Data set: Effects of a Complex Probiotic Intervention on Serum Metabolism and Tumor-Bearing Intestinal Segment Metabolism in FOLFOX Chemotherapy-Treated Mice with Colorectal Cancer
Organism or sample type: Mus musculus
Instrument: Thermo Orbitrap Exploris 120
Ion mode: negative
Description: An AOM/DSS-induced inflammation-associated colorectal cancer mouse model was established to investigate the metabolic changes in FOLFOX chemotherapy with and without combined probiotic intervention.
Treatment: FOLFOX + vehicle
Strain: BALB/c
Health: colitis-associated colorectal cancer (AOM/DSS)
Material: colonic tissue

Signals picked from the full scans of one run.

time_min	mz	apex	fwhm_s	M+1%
3.64	318.980	1.3e5	3	-
3.64	389.054	1.2e5	3	-
3.65	495.168	1.5e6	6	20
3.65	76.039	6.9e5	3	-
3.65	120.029	4.1e5	3	-
3.65	262.954	3.2e5	10	-
3.65	344.957	2.7e5	9	-
3.65	324.049	2.7e5	2	-
3.65	278.012	2.5e5	4	-
3.65	385.009	2.4e5	3	-
3.65	426.960	2.4e5	7	-
3.65	508.963	2.2e5	7	-
3.65	381.007	1.9e5	9	-
3.65	225.017	1.7e5	3	-
3.67	359.118	8.4e5	3	-
3.67	217.029	3.1e5	3	-
3.67	365.030	2.4e5	9	-
3.67	299.005	2.0e5	10	-
3.67	402.999	1.9e5	8	-
3.67	447.033	1.8e5	8	-
3.67	590.965	1.6e5	8	-
3.67	463.010	1.6e5	9	-
3.67	282.956	1.5e5	7	-
3.67	156.004	1.4e5	40	-
3.67	321.079	1.4e5	3	-
3.67	330.083	1.2e5	3	-
3.68	215.032	9.8e5	3	-
3.68	182.022	9.6e5	3	-
3.68	367.104	7.7e5	3	-
3.68	240.036	7.7e5	3	-
3.68	311.108	5.7e5	3	-
3.68	195.050	4.5e5	5	-
3.68	298.113	4.3e5	4	-
3.68	267.071	4.0e5	3	-
3.68	283.028	4.0e5	7	16
3.68	165.005	2.2e5	2	-
3.68	366.107	2.1e5	4	-
3.68	225.061	2.0e5	3	-
3.68	125.900	1.6e5	96	-
3.68	442.079	1.6e5	3	-
3.68	432.173	1.3e5	5	-
3.68	300.142	1.3e5	2	-
3.68	200.032	1.3e5	3	-
3.68	72.993	1.2e5	4	-
3.69	398.118	1.3e6	3	-
3.69	480.121	1.1e6	3	15
3.69	154.062	7.8e5	4	-
3.69	402.163	3.9e5	3	-
3.69	399.003	3.6e5	3	-
3.69	562.125	3.2e5	3	-
3.69	504.082	2.4e5	3	-
3.69	414.092	2.2e5	3	-
3.69	586.085	2.2e5	3	-
3.69	496.096	1.5e5	2	-
3.69	356.993	1.5e5	3	-
3.69	218.139	1.4e5	3	-
3.70	253.008	1.0e6	3	-
3.70	319.090	6.7e5	3	-
3.70	171.006	5.5e5	3	-
3.70	420.098	5.4e5	3	-
3.70	123.902	3.3e5	129	-
3.70	502.101	2.6e5	3	-
3.70	317.001	2.4e5	3	-
3.70	274.990	2.3e5	3	-
3.70	400.097	2.2e5	3	-
3.70	318.095	1.5e5	3	-
3.70	436.073	1.5e5	3	-
3.70	197.021	1.3e5	3	-
3.70	506.146	1.3e5	3	-
3.70	354.070	1.2e5	3	-
3.71	131.082	1.3e6	3	-
3.71	259.065	1.0e6	3	-
3.71	338.094	5.1e5	3	-
3.71	278.072	4.6e5	3	-
3.71	180.054	3.3e5	3	-
3.71	345.094	3.2e5	3	-
3.71	302.100	2.5e5	3	-
3.71	130.050	2.4e5	4	-
3.71	196.070	2.4e5	3	-
3.71	114.019	2.1e5	5	-
3.71	367.076	1.8e5	3	-
3.71	239.039	1.3e5	4	-
3.72	237.083	5.5e5	6	-
3.72	85.029	5.4e5	3	-
3.72	324.092	4.5e5	4	-
3.73	217.046	5.4e5	2	-
3.73	343.122	5.1e5	4	-
3.73	231.061	4.7e5	3	-
3.73	311.073	4.7e5	3	-
3.73	296.050	3.6e5	4	-
3.73	403.147	3.5e5	2	-
3.73	349.136	3.3e5	4	-
3.73	251.003	2.7e5	3	-
3.73	314.096	2.3e5	5	-
3.73	371.118	1.9e5	5	-
3.73	156.030	1.9e5	3	-
3.73	320.109	1.3e5	5	-
3.73	540.151	1.3e5	3	-
3.74	389.096	1.4e6	3	-
3.74	134.049	1.4e6	3	-
3.74	101.024	1.3e6	11	-
3.74	359.044	1.3e6	4	13
3.74	512.111	1.1e6	3	11
3.74	191.019	9.9e5	3	-
3.74	528.081	8.8e5	3	17
3.74	107.066	8.5e5	3	-
3.74	405.064	8.5e5	3	27
3.74	353.036	8.2e5	4	10
3.74	331.054	7.9e5	3	12
3.74	506.098	7.1e5	3	-
3.74	574.100	6.9e5	2	-
3.74	580.113	6.8e5	2	-
3.74	230.066	6.5e5	3	-
3.74	411.078	5.3e5	3	-
3.74	234.062	5.3e5	5	-
3.74	558.131	5.2e5	2	-
3.74	540.106	5.0e5	3	-
3.74	299.025	4.7e5	3	-
3.74	451.084	4.6e5	3	-
3.74	552.117	4.2e5	2	-
3.74	562.089	4.2e5	3	-
3.74	490.129	4.1e5	3	-
3.74	305.044	3.9e5	3	-
3.74	151.062	3.7e5	3	-
3.74	299.112	3.6e5	3	-
3.74	596.084	3.6e5	2	-
3.74	293.098	3.2e5	3	-
3.74	399.056	2.9e5	2	-
3.74	522.071	2.9e5	3	-
3.74	709.141	2.8e5	3	-
3.74	245.970	2.6e5	3	-
3.74	135.980	2.5e5	3	-
3.74	496.143	2.4e5	3	-
3.74	484.115	2.4e5	3	-
3.74	771.131	2.3e5	2	-
3.74	251.984	2.1e5	3	-
3.74	181.985	1.7e5	3	-
3.74	326.103	1.7e5	3	-
3.74	164.071	1.7e5	117	-
3.74	400.057	1.7e5	3	-
3.74	500.088	1.7e5	3	-
3.74	421.038	1.6e5	3	-
3.74	675.130	1.5e5	3	-
3.74	209.029	1.5e5	3	-
3.74	316.053	1.5e5	6	-
3.74	427.052	1.2e5	3	-
3.76	365.057	1.6e6	4	5
3.76	349.089	1.1e6	3	-
3.76	534.093	9.8e5	4	-
3.76	518.124	5.7e5	3	-
3.76	381.031	5.3e5	5	-
3.76	375.017	4.9e5	5	10
3.76	550.065	4.4e5	3	17
3.76	371.071	4.4e5	4	-
3.76	243.061	4.3e5	2	-
3.76	304.060	4.2e5	7	-
3.76	703.128	4.1e5	3	-
3.76	725.111	3.5e5	3	-
3.76	556.077	3.5e5	4	-
3.76	320.089	3.3e5	3	-
3.76	428.053	3.3e5	4	-
3.76	488.160	3.3e5	4	-
3.76	719.099	3.1e5	3	-
3.76	697.115	2.9e5	3	-
3.76	544.053	2.7e5	3	-
3.76	681.145	2.7e5	3	-
3.76	422.039	2.7e5	4	-
3.76	136.964	2.2e5	7	-
3.76	741.081	1.9e5	3	-
3.76	731.123	1.9e5	3	-
3.76	687.158	1.8e5	3	-
3.76	494.174	1.8e5	3	-
3.76	342.071	1.6e5	3	-
3.76	747.094	1.5e5	3	-
3.76	613.058	1.3e5	3	-
3.76	142.025	1.3e5	65	-
3.76	713.087	1.3e5	3	-
3.76	524.138	1.3e5	3	-
3.76	209.040	1.2e5	3	-
3.76	566.036	1.2e5	3	-
3.76	715.154	1.2e5	3	-
3.77	288.119	1.3e6	3	14
3.77	228.048	8.4e5	5	10
3.77	253.004	5.0e5	5	-
3.77	272.017	4.8e5	6	-
3.77	259.018	3.3e5	6	-
3.77	197.067	3.0e5	2	-
3.77	444.023	2.4e5	5	-
3.77	160.024	2.3e5	4	-
3.77	450.035	2.2e5	5	-
3.77	441.049	1.9e5	5	-
3.77	202.078	1.7e5	2	-
3.77	387.045	1.5e5	4	-
3.77	184.001	1.5e5	6	-
3.77	228.036	1.5e5	6	-
3.77	268.978	1.5e5	6	-
3.77	244.013	1.4e5	6	-
3.77	619.070	1.3e5	3	-
3.77	246.996	1.2e5	5	-
3.78	256.044	1.0e6	7	-
